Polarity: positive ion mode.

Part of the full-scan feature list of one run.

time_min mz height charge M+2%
16.57 423.359 9.8e1 - -
16.57 380.326 9.3e1 - -
16.57 465.410 8.5e1 - -
16.57 619.592 6.9e1 - -
16.57 526.535 6.6e1 - -
16.57 662.500 4.9e1 - -
16.57 402.295 4.7e1 - -
16.57 683.543 4.1e1 - -
16.57 670.563 1.1e2 1 -
16.57 459.356 8.9e1 - -
16.57 473.367 8.7e1 - -
16.57 490.428 6.6e1 - -
16.57 649.650 5.0e1 - -
16.57 760.596 4.5e1 - -
16.57 395.342 4.5e1 - -
16.57 406.348 3.8e1 - -
16.57 651.650 3.7e1 - -
16.57 718.712 3.3e1 - -
16.58 527.439 1.0e2 - -
16.58 503.420 9.9e1 - -
16.58 408.362 9.9e1 - -
16.58 735.451 9.4e1 - -
16.58 663.480 5.5e1 - -
16.58 688.525 5.5e1 - -
16.58 313.238 5.3e1 - -
16.58 748.565 3.8e1 - -
16.58 405.313 3.7e1 - -
16.58 763.545 3.2e1 - -
16.59 661.498 1.1e2 - -
16.59 601.498 9.1e1 - -
16.59 492.442 8.9e1 - -
16.59 501.405 8.4e1 - -
16.59 411.362 7.1e1 - -
16.59 467.426 6.6e1 - -
16.59 575.438 6.4e1 - -
16.59 393.317 6.2e1 - -
16.59 596.513 5.9e1 - -
16.59 352.304 5.7e1 - -
16.59 567.569 5.4e1 - -
16.59 420.362 3.9e1 - -
16.59 195.123 3.4e1 - -
16.60 571.465 1.1e2 - -
16.60 602.550 1.1e2 - -
16.60 588.540 1.1e2 - -
16.60 634.624 1.0e2 - -
16.60 626.528 9.5e1 - -
16.60 596.610 9.2e1 - -
16.60 630.592 9.1e1 - -
16.60 437.376 9.1e1 - -
16.60 439.396 8.1e1 - -
16.60 646.632 7.7e1 - -
16.60 533.469 6.7e1 - -
16.60 629.509 6.4e1 - -
16.60 354.288 6.0e1 - -
16.60 645.516 5.7e1 - -
16.60 460.376 5.4e1 - -
16.60 102.092 4.5e1 - -
16.60 635.433 3.9e1 - -
16.60 667.557 3.7e1 - -
16.60 584.614 3.2e1 - -
16.61 557.454 9.2e1 - -
16.61 676.666 6.6e1 - -
16.61 516.434 5.9e1 - -
16.61 349.287 4.9e1 - -
16.61 621.409 3.4e1 - -
16.62 582.496 1.1e2 - -
16.62 479.427 9.8e1 - -
16.62 437.382 8.9e1 - -
16.62 627.531 7.3e1 - -
16.62 664.674 7.0e1 - -
16.62 415.302 6.8e1 - -
16.62 381.320 5.8e1 - -
16.62 686.534 4.9e1 - -
16.62 433.353 4.8e1 - -
16.62 355.292 4.6e1 - -
16.62 696.609 4.2e1 - -
16.62 496.481 9.2e1 - -
16.62 513.424 8.8e1 - -
16.62 478.425 8.4e1 - -
16.62 627.514 6.7e1 - -
16.62 502.408 6.5e1 - -
16.62 471.371 5.5e1 - -
16.62 637.653 4.8e1 - -
16.62 556.577 4.5e1 - -
16.62 470.468 3.9e1 - -
16.62 542.569 3.6e1 - -
16.62 651.530 3.4e1 - -
16.62 834.616 3.2e1 - -
16.63 582.594 9.4e1 - -
16.63 459.347 8.5e1 - -
16.63 605.573 7.8e1 - -
16.63 540.445 7.4e1 - -
16.63 533.377 7.0e1 - -
16.63 217.108 5.7e1 - -
16.63 609.611 5.1e1 - -
16.63 511.504 4.8e1 - -
16.63 484.485 4.1e1 - -
16.63 692.717 4.0e1 - -
16.63 668.201 3.9e1 - -
16.63 322.294 3.5e1 - -
